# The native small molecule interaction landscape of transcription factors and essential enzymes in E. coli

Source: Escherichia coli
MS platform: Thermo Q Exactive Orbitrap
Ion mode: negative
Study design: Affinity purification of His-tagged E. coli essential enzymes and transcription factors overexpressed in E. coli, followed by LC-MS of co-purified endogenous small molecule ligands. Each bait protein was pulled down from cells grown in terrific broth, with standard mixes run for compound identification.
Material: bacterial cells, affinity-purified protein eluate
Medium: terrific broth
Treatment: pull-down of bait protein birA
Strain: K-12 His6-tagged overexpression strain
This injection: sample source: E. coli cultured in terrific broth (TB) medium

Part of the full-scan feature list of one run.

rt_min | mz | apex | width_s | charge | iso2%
1.11 | 685.774 | 2.6e6 | 12 | 1 | -
1.11 | 632.792 | 2.3e6 | 13 | 1 | -
1.11 | 738.756 | 2.0e6 | 10 | 1 | -
1.11 | 1036.652 | 1.9e6 | 10 | 1 | 19
1.11 | 771.742 | 1.8e6 | 10 | 1 | -
1.11 | 791.738 | 1.6e6 | 9 | 1 | -
1.11 | 758.752 | 1.5e6 | 13 | 1 | 22
1.11 | 844.720 | 1.2e6 | 9 | 1 | -
1.11 | 468.854 | 1.2e6 | 16 | - | -
1.11 | 1014.670 | 1.1e6 | 13 | 1 | 14
1.11 | 897.703 | 1.1e6 | 9 | - | -
1.11 | 877.706 | 1.1e6 | 10 | 1 | -
1.11 | 802.740 | 1.1e6 | 9 | 1 | 14
1.11 | 574.819 | 8.7e5 | 12 | - | -
1.11 | 950.684 | 8.0e5 | 10 | - | -
1.11 | 467.882 | 7.8e5 | 8 | - | -
1.11 | 983.670 | 7.5e5 | 9 | 1 | -
1.11 | 310.935 | 6.8e5 | 15 | - | -
1.11 | 864.715 | 6.1e5 | 13 | 1 | 46
1.11 | 680.784 | 6.0e5 | 10 | - | -
1.11 | 860.045 | 5.7e5 | 9 | - | -
1.11 | 614.813 | 5.6e5 | 12 | - | -
1.11 | 168.972 | 5.6e5 | 27 | - | -
1.11 | 1142.615 | 5.5e5 | 9 | 1 | -
1.11 | 873.377 | 5.5e5 | 9 | - | -
1.11 | 270.942 | 5.5e5 | 16 | - | -
1.11 | 752.754 | 5.5e5 | 8 | - | -
1.11 | 613.297 | 5.3e5 | 13 | 1 | -
1.11 | 150.961 | 5.0e5 | 18 | - | -
1.11 | 838.055 | 4.8e5 | 8 | - | -
1.11 | 895.367 | 4.5e5 | 9 | - | -
1.11 | 767.412 | 4.3e5 | 9 | - | -
1.11 | 754.081 | 4.2e5 | 9 | - | -
1.11 | 719.261 | 4.0e5 | 10 | - | -
1.11 | 324.914 | 3.9e5 | 13 | - | -
1.11 | 416.899 | 3.9e5 | 14 | - | -
1.11 | 1098.653 | 3.9e5 | 12 | - | -
1.11 | 1120.631 | 3.8e5 | 8 | - | -
1.11 | 739.257 | 3.6e5 | 12 | 2 | -
1.11 | 732.091 | 3.6e5 | 8 | - | -
1.11 | 590.814 | 3.5e5 | 13 | - | -
1.11 | 825.225 | 3.4e5 | 10 | - | -
1.11 | 696.777 | 3.4e5 | 10 | - | -
1.11 | 966.009 | 3.4e5 | 8 | - | -
1.11 | 258.942 | 3.4e5 | 14 | - | -
1.11 | 772.242 | 3.3e5 | 9 | 1 | -
1.11 | 482.871 | 3.1e5 | 13 | - | -
1.11 | 267.951 | 3.1e5 | 12 | - | -
1.11 | 593.807 | 3.1e5 | 10 | - | -
1.11 | 979.341 | 2.9e5 | 8 | - | -
1.11 | 1109.630 | 2.9e5 | 9 | - | -
1.11 | 813.732 | 2.8e5 | 7 | - | -
1.11 | 858.717 | 2.8e5 | 9 | - | -
1.11 | 1001.331 | 2.8e5 | 8 | - | -
1.11 | 661.770 | 2.7e5 | 16 | - | -
1.11 | 218.949 | 2.6e5 | 16 | - | -
1.11 | 364.906 | 2.6e5 | 13 | - | -
1.11 | 1071.973 | 2.6e5 | 6 | - | -
1.11 | 522.863 | 2.6e5 | 10 | - | -
1.11 | 1037.154 | 2.4e5 | 7 | 2 | -
1.11 | 430.878 | 2.4e5 | 10 | - | -
1.11 | 910.206 | 2.3e5 | 7 | - | -
1.11 | 845.221 | 2.3e5 | 12 | 2 | -
1.11 | 964.682 | 2.3e5 | 8 | - | -
1.11 | 767.736 | 2.2e5 | 14 | - | -
1.11 | 895.700 | 2.2e5 | 7 | 3 | -
1.11 | 855.724 | 2.2e5 | 6 | - | -
1.11 | 588.835 | 2.2e5 | 9 | - | -
1.11 | 860.707 | 2.1e5 | 13 | - | -
1.11 | 878.207 | 2.1e5 | 9 | 2 | -
1.11 | 706.778 | 2.1e5 | 7 | - | -
1.11 | 626.810 | 2.0e5 | 10 | - | -
1.11 | 338.929 | 1.9e5 | 13 | - | -
1.11 | 892.710 | 1.9e5 | 8 | - | -
1.11 | 1354.543 | 1.8e5 | 9 | - | -
1.11 | 951.186 | 1.8e5 | 10 | - | -
1.11 | 1016.171 | 1.8e5 | 5 | 2 | -
1.11 | 803.069 | 1.7e5 | 9 | - | -
1.11 | 272.958 | 1.6e5 | 12 | - | -
1.11 | 628.829 | 1.6e5 | 10 | - | -
1.11 | 812.739 | 1.5e5 | 10 | - | -
1.11 | 1082.658 | 1.5e5 | 9 | - | -
1.11 | 1107.293 | 1.5e5 | 5 | - | -
1.11 | 128.979 | 1.5e5 | 10 | - | -
1.11 | 547.869 | 1.5e5 | 9 | - | -
1.11 | 295.946 | 1.5e5 | 10 | - | -
1.11 | 127.000 | 1.5e5 | 9 | - | -
1.11 | 587.863 | 1.4e5 | 6 | - | -
1.11 | 252.954 | 1.4e5 | 8 | - | -
1.11 | 378.922 | 1.3e5 | 13 | - | -
1.11 | 536.842 | 1.3e5 | 10 | - | -
1.11 | 919.698 | 1.3e5 | 5 | - | -
1.11 | 1182.607 | 1.3e5 | 6 | - | -
1.11 | 1215.595 | 1.3e5 | 10 | - | -
1.11 | 1226.593 | 1.3e5 | 8 | - | -
1.11 | 429.905 | 1.3e5 | 12 | - | -
1.13 | 612.796 | 7.8e6 | 14 | 1 | -
1.13 | 546.824 | 4.6e6 | 16 | 1 | 3
1.13 | 506.831 | 4.5e6 | 19 | 1 | -
1.13 | 296.919 | 2.6e6 | 16 | 1 | -
